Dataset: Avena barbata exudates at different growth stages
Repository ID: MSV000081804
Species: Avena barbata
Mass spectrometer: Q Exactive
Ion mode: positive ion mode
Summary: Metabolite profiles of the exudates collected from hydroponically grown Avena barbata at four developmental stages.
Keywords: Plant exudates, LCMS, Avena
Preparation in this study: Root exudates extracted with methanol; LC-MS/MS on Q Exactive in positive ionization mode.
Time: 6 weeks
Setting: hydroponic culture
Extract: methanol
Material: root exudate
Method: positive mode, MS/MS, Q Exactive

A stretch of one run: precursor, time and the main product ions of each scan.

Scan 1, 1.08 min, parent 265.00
* [256.0040, 32%]
* [241.9884, 100%]
* [223.9777, 45%]

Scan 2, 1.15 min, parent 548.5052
* [548.5063, 7%]
* [476.4201, 11%]
* [475.4169, 69%]
* [420.3573, 7%]
* [419.3537, 54%]
* [205.1234, 6%]
* [167.0710, 40%]
* [163.1124, 10%]
* [149.0604, 100%]
* [107.0500, 94%]

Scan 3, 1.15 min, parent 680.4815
* [664.4594, 25%]
* [663.4561, 100%]
* [639.3137, 2%]
* [608.3973, 8%]
* [607.3934, 42%]
* [552.3333, 7%]
* [551.3309, 39%]
* [496.2712, 8%]
* [495.2679, 55%]
* [439.2048, 9%]

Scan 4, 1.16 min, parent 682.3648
* [682.3667, 81%]
* [665.4627, 51%]
* [664.4595, 100%]
* [637.3073, 20%]
* [609.4010, 16%]
* [608.3969, 40%]
* [581.2447, 16%]
* [552.3342, 37%]
* [496.2718, 50%]
* [495.2681, 16%]

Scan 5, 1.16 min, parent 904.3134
* [888.2883, 6%]
* [887.2896, 31%]
* [860.2785, 14%]
* [654.3332, 4%]
* [638.3109, 17%]
* [637.3075, 100%]
* [582.2490, 8%]
* [581.2449, 59%]
* [525.1824, 17%]
* [250.9887, 42%]

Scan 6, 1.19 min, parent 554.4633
* [554.4651, 94%]
* [537.4384, 38%]
* [287.2591, 26%]
* [229.2171, 29%]
* [131.1073, 29%]
* [89.0606, 100%]
* [85.1021, 30%]
* [71.0866, 33%]
* [59.0503, 16%]
* [57.0710, 24%]

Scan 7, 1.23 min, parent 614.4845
* [614.4858, 100%]
* [597.4597, 15%]
* [229.2169, 29%]
* [133.0864, 13%]
* [117.0916, 16%]
* [89.0606, 73%]
* [85.1021, 42%]
* [73.0658, 13%]
* [71.0866, 38%]
* [57.0710, 25%]

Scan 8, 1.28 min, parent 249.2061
* [173.1546, 6%]
* [117.0919, 5%]
* [115.1125, 11%]
* [59.0503, 100%]
* [57.0711, 12%]

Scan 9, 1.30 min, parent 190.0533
* [190.0539, 9%]
* [143.0554, 3%]
* [142.0505, 100%]
* [130.0328, 3%]
* [128.0349, 54%]
* [114.0556, 3%]
* [110.0244, 17%]
* [84.0453, 32%]
* [82.0297, 11%]
* [61.0118, 29%]

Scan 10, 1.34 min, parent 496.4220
* [496.4229, 69%]
* [479.3963, 77%]
* [287.2590, 28%]
* [229.2171, 37%]
* [131.1073, 30%]
* [89.0606, 100%]
* [85.1021, 29%]
* [71.0866, 27%]
* [59.0503, 14%]
* [57.0710, 20%]

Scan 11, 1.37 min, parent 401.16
* [401.1615, 10%]
* [383.2656, 6%]
* [383.1510, 4%]
* [265.1080, 17%]
* [133.0865, 12%]
* [129.0553, 5%]
* [120.0531, 5%]
* [119.0499, 100%]
* [111.0448, 4%]
* [81.0345, 5%]

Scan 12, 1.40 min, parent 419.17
* [401.1611, 9%]
* [383.1502, 4%]
* [283.1186, 35%]
* [265.1080, 23%]
* [147.0657, 5%]
* [137.0602, 4%]
* [129.0552, 7%]
* [120.0531, 4%]
* [119.0498, 100%]
* [111.0448, 5%]

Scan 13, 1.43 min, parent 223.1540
* [223.1536, 3%]
* [149.0240, 3%]
* [147.1022, 11%]
* [103.0762, 3%]
* [90.0639, 3%]
* [89.0607, 100%]
* [87.0450, 4%]
* [59.0503, 11%]

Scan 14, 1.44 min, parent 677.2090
* [677.2100, 49%]
* [557.1674, 23%]
* [447.1304, 17%]
* [327.0874, 15%]
* [285.0767, 14%]
* [171.0658, 100%]
* [129.0552, 11%]
* [111.0448, 19%]
* [85.0293, 41%]
* [83.0501, 22%]

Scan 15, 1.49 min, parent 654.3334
* [638.3113, 18%]
* [637.3076, 100%]
* [582.2487, 8%]
* [581.2449, 54%]
* [526.1866, 3%]
* [525.1826, 18%]
* [469.1207, 3%]
* [393.0877, 6%]
* [337.0245, 4%]

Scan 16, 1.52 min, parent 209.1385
* [209.1384, 6%]
* [151.0971, 6%]
* [134.0898, 3%]
* [133.0865, 69%]
* [107.0711, 3%]
* [103.0762, 7%]
* [90.0639, 3%]
* [89.0606, 100%]
* [87.0450, 4%]
* [59.0503, 16%]

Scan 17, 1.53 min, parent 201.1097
* [201.1107, 98%]
* [170.0476, 5%]
* [169.0437, 100%]
* [168.1389, 2%]
* [165.0921, 2%]
* [141.0485, 5%]
* [137.0715, 5%]
* [109.1021, 2%]
* [95.0864, 3%]

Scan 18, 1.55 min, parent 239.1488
* [239.1487, 23%]
* [195.1236, 4%]
* [177.1129, 8%]
* [163.0760, 3%]
* [151.0970, 5%]
* [133.0866, 57%]
* [107.0711, 3%]
* [89.0607, 100%]
* [87.0451, 3%]
* [59.0503, 4%]

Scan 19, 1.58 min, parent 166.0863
* [166.0869, 41%]
* [149.0798, 6%]
* [148.0763, 100%]
* [120.0816, 2%]
* [89.0606, 10%]
* [59.0503, 4%]

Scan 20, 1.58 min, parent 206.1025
* [206.1032, 86%]
* [188.0927, 13%]
* [174.0769, 12%]
* [162.0767, 67%]
* [146.0818, 17%]
* [126.0557, 8%]
* [116.0713, 56%]
* [102.0558, 100%]
* [88.0402, 16%]
* [84.0454, 8%]

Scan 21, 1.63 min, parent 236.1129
* [204.0875, 4%]
* [179.1072, 6%]
* [161.1185, 3%]
* [159.0658, 100%]
* [119.0495, 5%]
* [117.0917, 3%]
* [103.0762, 31%]
* [103.0398, 30%]
* [101.0607, 11%]
* [59.0503, 42%]

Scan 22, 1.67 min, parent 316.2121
* [316.2129, 100%]
* [217.1274, 1%]
* [216.1239, 16%]
* [184.1698, 1%]
* [176.0923, 4%]
* [159.0656, 1%]
* [128.1076, 1%]
* [123.1174, 4%]
* [102.0921, 19%]
* [62.0611, 1%]

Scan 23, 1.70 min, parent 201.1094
* [201.1109, 92%]
* [183.1025, 4%]
* [182.1357, 5%]
* [182.1185, 3%]
* [170.0477, 4%]
* [169.0437, 100%]
* [165.0914, 4%]
* [141.0480, 5%]
* [137.0711, 4%]
* [114.0552, 3%]

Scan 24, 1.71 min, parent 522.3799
* [522.3818, 82%]
* [506.3577, 20%]
* [505.3543, 100%]
* [487.3438, 57%]
* [470.3358, 13%]
* [469.3328, 83%]
* [451.3232, 35%]
* [272.9706, 26%]
* [223.1698, 18%]
* [205.1594, 14%]

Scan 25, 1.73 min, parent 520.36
* [520.3665, 100%]
* [504.3409, 11%]
* [503.3389, 90%]
* [485.3284, 44%]
* [468.3205, 13%]
* [467.3174, 83%]
* [449.3065, 29%]
* [305.2113, 11%]
* [203.1437, 11%]
* [191.1438, 13%]

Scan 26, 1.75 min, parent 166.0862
* [166.0870, 43%]
* [149.0798, 6%]
* [148.0763, 100%]
* [89.0607, 6%]
* [59.0502, 2%]

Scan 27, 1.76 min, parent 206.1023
* [206.1032, 90%]
* [188.0924, 12%]
* [174.0767, 14%]
* [162.0767, 69%]
* [146.0817, 15%]
* [126.0557, 8%]
* [116.0714, 57%]
* [102.0558, 100%]
* [88.0403, 16%]
* [84.0455, 7%]

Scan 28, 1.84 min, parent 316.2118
* [316.2131, 100%]
* [216.1239, 12%]
* [184.1705, 1%]
* [176.0924, 3%]
* [159.0660, 1%]
* [128.1081, 1%]
* [123.1175, 6%]
* [115.0395, 1%]
* [102.0922, 31%]
* [62.0612, 2%]

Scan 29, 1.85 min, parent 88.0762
* [88.0767, 100%]
* [72.0455, 17%]
* [71.0695, 1%]
* [70.0662, 24%]
* [60.0456, 3%]

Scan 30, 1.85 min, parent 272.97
* [272.9710, 28%]
* [256.1634, 27%]
* [255.1599, 100%]
* [196.1425, 13%]
* [195.1387, 58%]
